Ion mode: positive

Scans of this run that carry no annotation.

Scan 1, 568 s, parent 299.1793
Peak m/z:
297.204 297.132 253.182 242.128 239.134 222.104 130.025 125.015 89.059
INTENSITY:
100 34 26 28 28 44 34 43 31

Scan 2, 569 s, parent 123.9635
Peak m/z:
123.964 115.964 107.058 83.062 83.045 82.944
INTENSITY:
100 4 5 5 4 5

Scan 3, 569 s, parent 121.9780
Peak m/z:
103.957 83.059 80.934
INTENSITY:
100 65 40

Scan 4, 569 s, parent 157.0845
Peak m/z:
157.083 102.088
INTENSITY:
100 9

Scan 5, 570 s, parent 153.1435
Peak m/z:
153.140 137.049 135.925 135.094
INTENSITY:
100 4 5 5

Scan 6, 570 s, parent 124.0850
Peak m/z:
124.087 107.059 83.062
INTENSITY:
100 1 2

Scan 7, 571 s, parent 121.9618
Peak m/z:
108.949 103.958 94.062
INTENSITY:
70 83 100

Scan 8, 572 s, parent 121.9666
Peak m/z:
121.966 117.938 103.957 94.067 80.942 79.053
INTENSITY:
100 2 3 2 4 4

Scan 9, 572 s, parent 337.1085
Peak m/z:
337.106 335.332 335.168 321.316 304.311 279.153 207.205 163.072 159.120 142.116 121.107 115.081 114.053 97.097
INTENSITY:
100 14 16 31 15 19 16 13 14 14 18 16 12 15

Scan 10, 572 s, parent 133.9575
Peak m/z:
133.961 123.962 110.943 109.005 105.951 95.061 87.102
INTENSITY:
24 100 8 7 5 7 8

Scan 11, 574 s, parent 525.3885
Peak m/z:
525.389 523.289 522.630 476.950 422.265 303.185 297.111 269.024 211.128 210.088 204.989 191.090 183.998 169.192
INTENSITY:
100 8 10 9 7 8 7 7 7 8 8 7 12 8

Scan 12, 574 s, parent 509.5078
Peak m/z:
509.503 440.067 310.306 299.305 283.283 282.277 281.298 271.275 270.140 255.244 254.245 253.263 203.030 115.072
INTENSITY:
100 13 27 18 17 54 18 9 8 23 29 9 9 9

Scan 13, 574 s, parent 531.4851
Peak m/z:
531.487 528.321 498.143 495.039 484.993 279.125 245.043 237.106 209.077 196.182 181.083 164.083 139.070 80.943
INTENSITY:
100 8 6 11 8 8 6 7 11 6 8 9 8 8

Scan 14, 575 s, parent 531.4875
Peak m/z:
531.487 528.272 487.066 473.915 415.127 331.154 293.178 261.122 260.119 212.093 211.024 198.134 195.070 178.964
INTENSITY:
100 6 6 7 7 6 8 9 7 6 7 8 9 6

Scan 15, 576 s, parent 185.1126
Peak m/z:
185.114 163.994 162.972 161.972 143.960 143.086 132.969 127.975 117.981 116.973 115.965 114.955 107.086 94.944
INTENSITY:
100 5 9 12 9 5 8 7 5 6 6 9 4 6

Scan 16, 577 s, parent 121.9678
Peak m/z:
121.966 113.963 98.956
INTENSITY:
100 2 3

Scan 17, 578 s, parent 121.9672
Peak m/z:
121.965 103.957 89.941 81.937
INTENSITY:
100 2 2 2

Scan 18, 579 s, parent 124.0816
Peak m/z:
83.059
INTENSITY:
100

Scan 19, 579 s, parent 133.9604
Peak m/z:
133.957 131.959 123.963 122.970 100.949 92.900
INTENSITY:
48 8 100 14 6 15

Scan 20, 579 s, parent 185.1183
Peak m/z:
185.115 179.979 173.006 172.965 162.995 161.969 148.960 133.975 132.968 128.963 117.975 115.957 114.926 102.950
INTENSITY:
100 3 4 3 3 4 12 3 5 3 4 3 3 3

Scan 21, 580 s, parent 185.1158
Peak m/z:
185.115 179.981 162.971 161.970 148.960 143.960 132.967 117.980 115.962 114.955 114.086 92.945 87.938 74.930
INTENSITY:
100 4 3 3 3 7 14 4 5 14 4 3 4 7

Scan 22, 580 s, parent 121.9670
Peak m/z:
121.966 108.066 106.063 100.950 98.950
INTENSITY:
100 2 2 2 2

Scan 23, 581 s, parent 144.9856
Peak m/z:
133.961 131.961 123.964 122.969 121.966 103.956
INTENSITY:
1 37 3 2 100 2

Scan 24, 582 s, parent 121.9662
Peak m/z:
121.965 110.929
INTENSITY:
100 2

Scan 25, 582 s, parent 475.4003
Peak m/z:
475.398 473.808 473.347 441.127 391.311 388.159 239.115 205.106 171.013 155.025 153.003 137.060 137.008 77.969
INTENSITY:
100 9 18 11 15 9 9 17 17 10 30 12 17 11

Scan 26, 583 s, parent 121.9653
Peak m/z:
121.965 103.946
INTENSITY:
100 3

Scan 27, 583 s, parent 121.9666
Peak m/z:
121.966 103.954
INTENSITY:
100 2

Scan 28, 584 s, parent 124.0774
Peak m/z:
116.972 115.965 109.085 83.060
INTENSITY:
70 48 41 100

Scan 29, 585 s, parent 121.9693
Peak m/z:
94.066 80.940
INTENSITY:
100 92

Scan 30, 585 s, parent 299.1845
Peak m/z:
283.182 272.184 253.177 245.082 232.985 185.882 178.964 137.095 115.966 89.058
INTENSITY:
75 50 78 28 47 41 36 45 30 100
